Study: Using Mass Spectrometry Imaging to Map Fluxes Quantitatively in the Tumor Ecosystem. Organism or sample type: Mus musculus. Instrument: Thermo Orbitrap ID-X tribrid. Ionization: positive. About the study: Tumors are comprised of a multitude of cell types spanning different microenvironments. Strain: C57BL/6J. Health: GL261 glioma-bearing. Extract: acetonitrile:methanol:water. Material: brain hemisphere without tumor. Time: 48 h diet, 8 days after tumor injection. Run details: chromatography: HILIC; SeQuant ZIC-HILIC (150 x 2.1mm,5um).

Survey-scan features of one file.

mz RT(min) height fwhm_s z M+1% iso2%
121.086 1.37 9.7e3 11 - - -
226.180 1.37 7.1e3 15 - - -
74.096 1.37 5.2e3 27 - - -
763.604 1.41 3.3e4 27 - - -
185.128 1.41 1.4e4 6 - - -
106.052 1.41 1.2e4 9 - - -
118.086 1.41 1.2e4 8 - - -
123.080 1.41 9.4e3 15 - - -
805.556 1.41 7.7e3 9 - - -
860.545 1.41 5.6e3 13 - - -
99.055 1.41 5.3e3 17 - - -
332.185 1.41 5.0e3 36 - - -
90.091 1.44 1.3e4 17 - - -
125.071 1.44 4.9e3 19 - - -
887.562 1.44 4.6e3 13 - - -
122.095 1.47 4.0e4 11 - - -
130.159 1.47 2.6e4 13 - - -
138.091 1.47 1.6e4 9 - - -
116.143 1.47 1.4e4 50 - - -
132.056 1.47 1.2e4 13 - - -
93.045 1.47 1.0e4 17 - - -
90.021 1.47 7.7e3 19 - - -
766.574 1.47 6.1e3 9 - - -
107.070 1.47 4.9e3 15 - - -
133.063 1.50 1.3e4 11 - - -
119.060 1.50 1.1e4 8 - - -
403.232 1.50 8.6e3 34 - - -
131.118 1.50 7.1e3 32 - - -
719.578 1.50 6.4e3 15 - - -
163.075 1.50 4.4e3 30 - - -
333.334 1.53 6.6e3 27 - - -
192.138 1.53 5.8e3 21 - - -
206.154 1.53 5.7e3 24 - - -
164.107 1.53 4.0e3 21 - - -
203.085 1.56 1.6e4 25 - - -
100.075 1.56 1.1e4 13 - - -
810.682 1.56 8.0e3 23 - - -
75.010 1.56 4.4e3 15 - - -
166.086 1.56 4.2e3 9 - - -
105.040 1.56 4.0e3 32 - - -
113.071 1.56 3.6e3 11 - - -
183.101 1.56 3.1e3 41 - - -
106.053 1.59 1.9e4 17 - - -
88.112 1.59 1.6e4 38 - - -
158.154 1.59 9.9e3 25 - - -
123.080 1.59 8.7e3 26 - - -
536.165 1.59 7.4e3 17 - - -
754.574 1.59 6.3e3 17 - - -
399.358 1.59 5.9e3 23 - - -
742.535 1.59 4.6e3 19 - - -
556.442 1.59 3.8e3 13 - - -
81.044 1.63 4.8e4 15 - - -
123.098 1.63 1.5e4 19 - - -
199.180 1.63 1.0e4 43 - - -
206.154 1.63 9.0e3 8 - - -
322.274 1.63 7.9e3 28 - - -
764.608 1.63 7.7e3 10 - - -
82.048 1.63 7.0e3 10 - - -
828.691 1.63 6.5e3 32 - - -
468.389 1.63 4.7e3 23 - - -
818.636 1.63 4.5e3 13 - - -
826.676 1.63 4.2e3 13 - - -
121.966 1.66 1.2e4 30 - - -
103.075 1.66 9.8e3 28 - - -
132.102 1.66 7.0e3 28 - - -
88.076 1.66 5.9e3 13 - - -
449.345 1.66 5.3e3 28 - - -
530.324 1.66 4.7e3 17 - - -
512.415 1.66 4.1e3 21 - - -
196.133 1.66 4.0e3 8 - - -
106.065 1.66 3.1e3 13 - - -
130.086 1.69 2.1e4 9 - - -
116.037 1.69 6.5e3 19 - - -
400.244 1.69 5.1e3 62 - - -
174.128 1.69 4.7e3 21 - - -
152.107 1.69 4.4e3 48 - - -
136.076 1.69 3.7e3 11 - - -
152.082 1.69 3.4e3 19 - - -
136.112 1.72 3.5e4 9 - - -
130.159 1.72 3.0e4 19 1 14 -
173.477 1.72 2.5e4 11 - - -
133.063 1.72 1.2e4 19 - - -
222.149 1.72 8.3e3 15 - - -
151.061 1.72 8.1e3 32 - - -
166.086 1.72 6.9e3 8 - - -
800.661 1.72 6.3e3 28 - - -
290.269 1.72 6.3e3 21 - - -
163.133 1.72 3.8e3 8 - - -
198.149 1.72 3.8e3 11 - - -
496.326 1.75 3.3e4 11 - - -
91.054 1.75 2.9e4 9 - - -
93.040 1.75 2.9e4 21 - - -
496.321 1.75 1.6e4 11 - - -
466.329 1.75 1.5e4 17 - - -
691.599 1.75 1.4e4 19 - - -
150.091 1.75 1.3e4 17 - - -
156.057 1.75 7.0e3 13 - - -
570.283 1.75 6.9e3 30 - - -
123.964 1.75 6.0e3 30 - - -
124.075 1.75 4.9e3 19 - - -
